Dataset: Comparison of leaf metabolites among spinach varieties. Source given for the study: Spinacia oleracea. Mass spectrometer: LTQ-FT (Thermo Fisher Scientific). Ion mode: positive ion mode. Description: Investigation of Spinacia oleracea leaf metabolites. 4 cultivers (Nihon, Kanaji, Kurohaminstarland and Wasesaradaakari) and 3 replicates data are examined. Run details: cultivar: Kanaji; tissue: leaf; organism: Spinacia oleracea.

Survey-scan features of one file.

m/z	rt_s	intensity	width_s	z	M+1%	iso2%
523.107	1467	3.5e6	13	1	30	2
1045.209	1467	5.2e5	9	1	50	17
235.180	1467	1.6e5	26	1	20	-
261.554	1467	9.5e4	13	2	29	-
679.297	1473	4.1e5	8	1	35	5
378.035	1473	2.2e5	13	-	-	-
235.180	1487	1.5e5	46	-	-	-
378.035	1490	1.8e5	13	-	-	-
679.274	1495	2.7e5	8	1	23	-
680.312	1495	6.4e4	8	1	17	54
679.297	1497	2.8e6	8	1	34	6
379.639	1497	9.6e4	8	-	-	-
339.649	1497	8.4e4	8	2	26	-
698.271	1497	7.6e4	8	2	99	-
380.032	1497	7.2e4	27	1	21	-
507.113	1510	2.8e5	9	1	23	-
380.032	1510	6.7e4	23	-	-	-
811.417	1510	6.1e4	121	-	-	-
268.561	1518	1.3e5	8	2	21	-
537.123	1519	4.4e6	11	1	25	3
1073.240	1519	8.7e5	10	1	51	17
268.565	1519	5.9e4	10	2	47	-
556.097	1519	5.3e4	11	2	54	-
1145.396	1519	4.8e4	11	1	80	-
376.038	1521	3.3e5	83	1	15	-
235.180	1521	1.7e5	17	-	-	-
268.562	1521	1.5e5	10	2	19	-
677.281	1526	2.7e5	8	1	35	7
376.038	1533	2.2e5	9	-	-	-
380.032	1550	5.9e4	64	-	-	-
1265.577	1561	6.6e4	9	1	74	31
376.038	1566	2.5e5	14	1	17	-
378.035	1573	1.9e5	35	-	-	-
1265.578	1585	3.4e5	12	1	73	23
1282.605	1585	7.8e4	12	1	66	-
503.336	1585	4.9e4	18	-	-	-
1089.510	1589	7.5e4	7	1	58	-
224.185	1589	5.2e4	14	-	-	-
807.344	1592	5.7e4	12	-	-	-
1133.536	1594	1.8e5	10	1	56	-
679.368	1594	1.0e5	18	1	36	-
1150.563	1594	8.5e4	12	1	59	-
380.032	1597	6.9e4	32	-	-	-
376.038	1603	2.3e5	16	-	-	-
1367.609	1603	6.9e4	10	-	-	-
987.443	1608	1.3e5	18	1	57	16
1004.470	1608	5.6e4	16	1	55	-
825.390	1611	2.3e5	16	1	48	12
679.368	1613	9.9e4	14	1	28	-
1252.594	1613	4.9e4	8	-	-	-
1235.569	1615	8.6e4	8	1	77	-
839.370	1615	5.3e4	21	1	46	-
521.084	1620	2.3e5	13	1	14	-
235.180	1620	1.2e5	8	-	-	-
521.092	1622	3.1e6	13	1	22	2
1041.178	1622	4.1e5	11	1	50	18
380.032	1622	6.2e4	11	-	-	-
378.035	1628	2.1e5	26	-	-	-
957.469	1632	1.1e5	10	1	49	-
974.496	1632	7.5e4	7	-	-	-
663.374	1632	6.3e4	7	-	-	-
380.032	1634	5.9e4	15	-	-	-
1235.569	1641	3.2e5	11	1	66	25
1252.595	1641	9.6e4	13	1	60	-
811.409	1643	7.5e4	15	-	-	-
943.490	1649	1.0e5	12	1	41	-
1103.526	1654	2.1e5	10	1	58	19
378.035	1654	1.9e5	14	-	-	-
679.368	1654	1.8e5	10	1	33	-
1120.553	1654	1.6e5	12	1	47	-
825.427	1654	7.2e4	12	1	35	-
503.336	1654	6.0e4	10	-	-	-
714.370	1659	5.3e4	28	-	-	-
714.270	1661	6.8e4	21	-	-	-
1075.532	1661	6.3e4	8	-	-	-
649.394	1661	5.1e4	10	1	42	-
714.471	1663	4.7e4	27	-	-	-
1002.454	1668	1.6e5	11	1	49	17
985.428	1668	1.6e5	13	1	51	-
823.336	1668	7.1e4	13	1	50	17
823.375	1670	5.8e5	13	1	50	14
505.097	1672	4.3e5	10	1	26	-
1069.210	1678	4.4e5	10	1	52	20
535.123	1678	6.6e4	12	1	25	-
535.108	1681	2.7e6	14	1	25	3
267.554	1681	6.4e4	10	-	-	-
536.119	1681	4.9e4	10	-	-	-
376.038	1682	2.9e5	73	1	14	75
235.180	1682	1.7e5	75	1	20	-
809.396	1686	2.4e5	20	1	40	-
988.475	1686	1.5e5	19	1	46	14
971.448	1692	3.4e5	19	1	50	14
380.032	1710	7.5e4	24	-	-	-
1409.617	1712	1.7e5	10	1	73	30
724.287	1712	8.5e4	10	2	86	-
1426.644	1712	7.2e4	10	1	78	-
600.294	1714	7.9e4	9	-	-	-
377.041	1716	4.9e4	55	-	-	-
1307.586	1719	2.9e5	10	1	73	-
1324.613	1719	9.1e4	10	1	73	-
693.785	1719	4.9e4	10	-	-	-
380.032	1724	6.1e4	46	-	-	-
1076.562	1726	8.7e4	9	1	61	-
897.483	1726	8.2e4	9	1	45	-
1059.535	1726	7.2e4	9	-	-	-
1175.546	1732	6.1e4	9	1	66	-
1192.572	1732	5.4e4	11	1	69	-
607.128	1741	9.0e4	11	1	31	-
807.379	1741	6.6e4	16	1	47	-
986.458	1741	5.9e4	16	1	47	-
969.432	1741	4.8e4	16	1	54	-
347.076	1756	9.1e4	10	1	21	-
988.474	1762	6.8e4	18	1	45	-
809.394	1765	1.3e5	16	-	-	-
971.447	1765	5.7e4	16	1	56	-
380.032	1767	6.4e4	14	1	19	-
699.155	1778	2.3e5	9	1	40	-
378.035	1778	2.1e5	21	1	16	-
944.520	1787	4.9e4	12	1	48	-
1155.840	1789	7.9e4	12	3	175	-
1277.576	1794	1.1e5	10	-	-	-
380.032	1794	6.4e4	25	-	-	-
378.035	1799	1.9e5	27	-	-	-
1145.534	1814	6.2e4	9	1	62	24
793.399	1827	1.3e5	24	1	41	13
439.357	1827	9.2e4	24	1	31	-
972.479	1827	9.1e4	26	1	57	-
713.170	1839	3.3e5	11	1	36	6
807.789	1845	7.0e4	46	-	-	-
378.035	1847	2.0e5	31	1	14	30
807.957	1849	1.3e5	37	-	-	-
969.346	1849	6.5e4	46	-	-	-
645.291	1852	2.7e5	11	1	32	-
969.546	1852	7.2e4	39	-	-	-
808.291	1854	7.6e4	46	-	-	-
808.458	1856	4.7e4	44	-	-	-
808.124	1858	9.3e4	43	-	-	-
376.038	1860	3.0e5	157	1	15	75
380.032	1860	6.6e4	92	-	-	-
683.160	1860	5.4e4	8	1	46	-
969.145	1860	5.0e4	39	-	-	-
810.414	1862	1.8e5	908	2	81	-
969.748	1862	5.3e4	26	-	-	-
844.307	1871	4.8e4	57	3	93	-
376.038	1902	2.8e5	290	1	17	-
697.139	1935	4.7e5	10	1	37	8
992.752	1961	6.4e4	61	1	44	-
992.953	1969	9.0e4	53	-	-	-
993.154	1969	8.1e4	59	-	-	-
993.354	1969	6.4e4	57	-	-	-
316.284	1974	1.3e5	8	-	-	-
378.035	1978	2.2e5	104	-	-	-
235.180	1995	1.6e5	113	1	22	-
230.248	1995	5.2e4	8	-	-	-
380.032	2000	6.7e4	72	1	19	-
711.154	2002	3.9e5	12	1	41	9
681.144	2024	2.3e5	11	1	37	8
378.035	2032	1.9e5	24	1	15	-
235.180	2040	1.5e5	25	-	-	-
811.417	2063	6.9e4	891	-	-	-
378.035	2097	2.0e5	65	-	-	-
380.032	2108	6.5e4	112	-	-	-
809.395	2142	1.1e5	18	-	-	-
826.421	2142	6.4e4	16	1	45	-
823.374	2144	6.5e4	22	1	46	-
617.419	2152	4.9e4	14	1	41	-
1092.065	2156	5.9e4	16	2	166	-
677.373	2159	3.9e5	10	1	37	7
694.400	2159	2.7e5	10	1	34	-
378.035	2159	2.1e5	59	-	-	-
1092.316	2159	1.1e5	14	2	69	-
659.363	2159	7.1e4	10	-	-	-
380.032	2161	6.2e4	82	-	-	-
249.206	2176	6.1e4	17	-	-	-
266.232	2178	1.4e5	21	1	12	-
387.180	2178	7.2e4	9	1	30	-
404.206	2180	9.6e4	9	1	29	-
540.946	2182	6.0e4	355	-	-	-
1232.351	2190	8.3e4	14	3	183	-
253.082	2193	4.4e5	7	1	12	6
126.542	2193	7.1e4	7	-	-	-
126.543	2195	1.3e5	7	-	-	-
253.086	2196	5.1e6	12	1	12	1
505.164	2196	7.8e5	10	1	44	-
376.038	2196	2.8e5	72	1	14	88
126.543	2196	5.6e4	10	-	-	-
126.543	2198	1.5e5	8	-	-	-
253.089	2198	1.2e5	8	-	-	-
677.373	2201	1.7e5	10	1	39	-
694.400	2201	1.4e5	8	1	34	-
253.086	2203	1.2e6	7	-	-	-
540.612	2203	8.2e4	837	-	-	-
476.277	2210	6.1e4	9	1	33	-
235.180	2215	1.6e5	160	-	-	-
469.353	2221	5.0e4	40	-	-	-
380.032	2224	6.6e4	42	-	-	-
599.409	2226	2.4e5	16	1	36	12
235.180	2233	1.7e5	36	-	-	-
376.037	2238	2.7e5	7	1	16	-
378.035	2245	2.1e5	47	-	-	-
